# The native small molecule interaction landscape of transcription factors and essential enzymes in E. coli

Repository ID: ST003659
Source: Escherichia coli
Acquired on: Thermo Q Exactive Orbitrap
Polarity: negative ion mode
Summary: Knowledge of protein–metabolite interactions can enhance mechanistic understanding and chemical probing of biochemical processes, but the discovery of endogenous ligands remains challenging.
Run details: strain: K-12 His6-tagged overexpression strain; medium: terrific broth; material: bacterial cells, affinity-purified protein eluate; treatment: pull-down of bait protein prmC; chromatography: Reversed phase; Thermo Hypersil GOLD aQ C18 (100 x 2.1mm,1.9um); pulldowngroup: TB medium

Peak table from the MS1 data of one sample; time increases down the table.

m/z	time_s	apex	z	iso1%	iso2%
171.977	10	1.0e4	-	-	-
350.870	11	9.4e3	-	-	-
361.863	13	1.1e4	-	-	-
274.887	13	1.1e4	-	-	-
313.165	14	1.1e4	-	-	-
160.909	15	9.0e3	-	-	-
156.029	16	1.2e4	-	-	-
237.149	16	1.1e4	-	-	-
131.045	16	1.1e4	-	-	-
186.121	18	1.2e4	-	-	-
181.122	18	1.0e4	-	-	-
255.087	18	9.9e3	-	-	-
193.050	18	7.7e3	-	-	-
229.180	19	9.0e3	-	-	-
270.252	20	1.1e4	-	-	-
269.103	23	1.0e4	-	-	-
156.074	23	9.1e3	-	-	-
244.985	24	1.1e4	-	-	-
186.157	25	1.1e4	-	-	-
1481.959	25	1.1e4	-	-	-
351.860	27	3.2e4	-	-	-
194.977	27	1.7e4	-	-	-
270.904	27	1.3e4	-	-	-
348.866	27	1.1e4	-	-	-
274.887	28	1.4e4	-	-	-
134.060	28	1.0e4	-	-	-
142.916	28	9.4e3	-	-	-
297.170	29	9.2e3	-	-	-
368.870	31	1.4e4	-	-	-
231.005	31	1.1e4	-	-	-
188.100	32	1.4e4	-	-	-
144.102	32	9.1e3	-	-	-
130.094	33	1.5e4	-	-	-
145.040	33	1.2e4	-	-	-
277.144	33	9.9e3	-	-	-
239.165	35	9.5e3	-	-	-
116.893	36	1.9e4	-	-	-
214.152	36	1.3e4	-	-	-
215.009	36	1.3e4	-	-	-
135.080	36	1.1e4	-	-	-
194.832	37	1.7e4	-	-	-
193.910	37	1.6e4	-	-	-
197.909	37	1.6e4	-	-	-
352.857	37	1.4e4	-	-	-
149.951	37	1.1e4	-	-	-
310.877	37	1.1e4	-	-	-
144.029	40	1.0e4	-	-	-
242.212	41	1.4e4	-	-	-
141.029	41	1.1e4	-	-	-
311.295	41	1.1e4	-	-	-
200.136	41	1.0e4	-	-	-
336.815	41	1.0e4	-	-	-
216.853	42	8.2e4	-	-	-
161.912	42	7.0e4	-	-	-
146.992	42	2.6e4	-	-	-
178.843	42	2.2e4	-	-	-
290.893	42	1.7e4	-	-	-
277.144	42	1.0e4	-	-	-
223.864	42	8.4e3	-	-	-
152.070	43	1.4e4	-	-	-
283.228	43	1.1e4	-	-	-
313.165	43	1.0e4	-	-	-
123.027	43	9.8e3	-	-	-
231.006	45	9.9e3	-	-	-
216.033	46	1.4e4	-	-	-
284.867	47	1.9e4	-	-	-
134.972	47	1.2e4	-	-	-
298.247	47	1.1e4	-	-	-
350.870	49	8.7e3	-	-	-
286.002	50	3.0e4	-	-	-
214.188	50	1.2e4	-	-	-
171.977	50	1.1e4	-	-	-
267.160	50	8.5e3	-	-	-
170.995	51	1.5e4	-	-	-
208.934	54	8.8e4	-	-	-
135.029	55	1.4e5	-	-	-
219.050	55	1.2e5	-	-	-
253.092	55	1.1e5	-	-	-
297.119	55	1.1e5	-	-	-
170.045	56	1.4e5	-	-	-
331.116	56	1.4e5	-	-	-
128.034	56	1.4e5	-	-	-
175.024	56	1.4e5	-	-	-
217.071	56	1.3e5	-	-	-
184.060	56	1.3e5	-	-	-
278.994	56	1.3e5	-	-	-
221.066	56	1.3e5	-	-	-
205.034	56	1.3e5	-	-	-
219.087	56	1.3e5	-	-	-
138.018	56	1.2e5	-	-	-
245.066	56	1.2e5	-	-	-
259.082	56	1.2e5	-	-	-
196.024	56	1.2e5	-	-	-
311.134	56	1.1e5	-	-	-
124.003	56	1.1e5	-	-	-
233.066	56	1.1e5	-	-	-
201.053	56	1.0e5	-	-	-
114.018	56	1.0e5	-	-	-
204.062	56	9.9e4	-	-	-
207.050	56	9.8e4	-	-	-
247.082	56	9.6e4	-	-	-
149.951	56	9.2e4	-	-	-
199.060	56	9.1e4	-	-	-
124.039	56	9.0e4	-	-	-
139.002	56	8.3e4	-	-	-
173.008	56	8.3e4	-	-	-
280.974	56	8.3e4	-	-	-
323.134	56	8.0e4	-	-	-
202.071	56	7.8e4	-	-	-
158.992	56	7.7e4	-	-	-
242.066	56	6.6e4	-	-	-
288.778	56	6.5e4	-	-	-
226.801	57	1.4e5	-	-	-
201.076	57	1.4e5	-	-	-
138.859	57	1.2e5	-	-	-
269.078	57	1.1e5	-	-	-
295.139	57	1.1e5	-	-	-
230.103	57	1.1e5	-	-	-
245.102	57	9.1e4	-	-	-
217.107	57	8.9e4	-	-	-
261.098	57	8.8e4	-	-	-
244.118	57	8.8e4	-	-	-
289.129	57	7.9e4	-	-	-
275.113	57	7.3e4	-	-	-
128.009	57	7.0e4	-	-	-
183.065	57	6.2e4	-	-	-
273.098	57	6.0e4	-	-	-
203.092	58	1.4e5	-	-	-
227.092	58	1.4e5	-	-	-
259.118	61	1.3e5	-	-	-
354.877	71	1.3e5	-	-	-
589.797	72	9.1e4	-	-	-
248.894	74	1.5e5	-	-	-
323.882	74	1.4e5	-	-	-
373.884	74	1.3e5	-	-	-
476.836	74	9.5e4	-	-	-
566.787	74	9.0e4	-	-	-
542.808	75	1.3e5	-	-	-
330.880	75	1.2e5	-	-	-
189.942	75	1.2e5	-	-	-
378.885	75	1.1e5	-	-	-
125.899	76	1.3e5	-	-	-
198.936	76	1.3e5	-	-	-
222.915	76	1.2e5	-	-	-
420.863	76	1.2e5	-	-	-
390.831	77	6.1e4	-	-	-
166.039	78	1.3e5	-	-	-
340.909	78	7.0e4	-	-	-
166.043	78	6.7e4	-	-	-
331.893	78	5.9e4	-	-	-
221.102	79	9.3e4	-	-	-
119.034	79	6.7e4	-	-	-
238.928	79	6.0e4	-	-	-
186.938	81	5.4e4	-	-	-
284.867	83	1.0e5	-	-	-
147.019	83	8.0e4	-	-	-
145.086	83	5.5e4	-	-	-
110.035	83	3.4e4	-	-	-
133.049	84	7.4e4	-	-	-
111.019	84	4.9e4	-	-	-
165.055	84	3.7e4	-	-	-
229.023	84	2.8e4	-	-	-
203.091	85	5.8e4	-	-	-
192.959	85	3.4e4	-	-	-
350.839	87	4.3e4	-	-	-
203.055	87	3.8e4	-	-	-
179.091	87	3.6e4	-	-	-
135.944	87	3.1e4	-	-	-
125.899	89	1.1e5	-	-	-
219.087	89	4.7e4	-	-	-
261.134	89	4.1e4	-	-	-
259.118	89	4.0e4	-	-	-
223.118	89	2.8e4	-	-	-
214.108	90	1.1e5	-	-	-
277.129	90	8.3e4	-	-	-
127.896	90	5.9e4	-	-	-
245.102	90	4.4e4	-	-	-
217.071	90	4.2e4	-	-	-
149.044	90	3.3e4	-	-	-
247.082	90	2.4e4	-	-	-
242.220	91	2.8e4	-	-	-
261.222	91	2.5e4	-	-	-
325.293	91	2.3e4	-	-	-
125.899	94	9.7e4	-	-	-
964.682	94	2.4e4	-	-	-
215.092	95	1.2e5	-	-	-
198.040	95	4.9e4	-	-	-
289.129	95	3.9e4	-	-	-
158.089	95	2.3e4	-	-	-
170.045	95	2.3e4	-	-	-
739.758	95	2.0e4	-	-	-
170.081	96	1.1e5	-	-	-
152.034	96	4.2e4	-	-	-
118.941	96	3.0e4	-	-	-
171.019	96	2.8e4	-	-	-
168.029	96	2.5e4	-	-	-
239.059	96	2.3e4	-	-	-
190.980	96	2.0e4	-	-	-
126.091	98	4.0e4	-	-	-
111.007	98	3.7e4	-	-	-
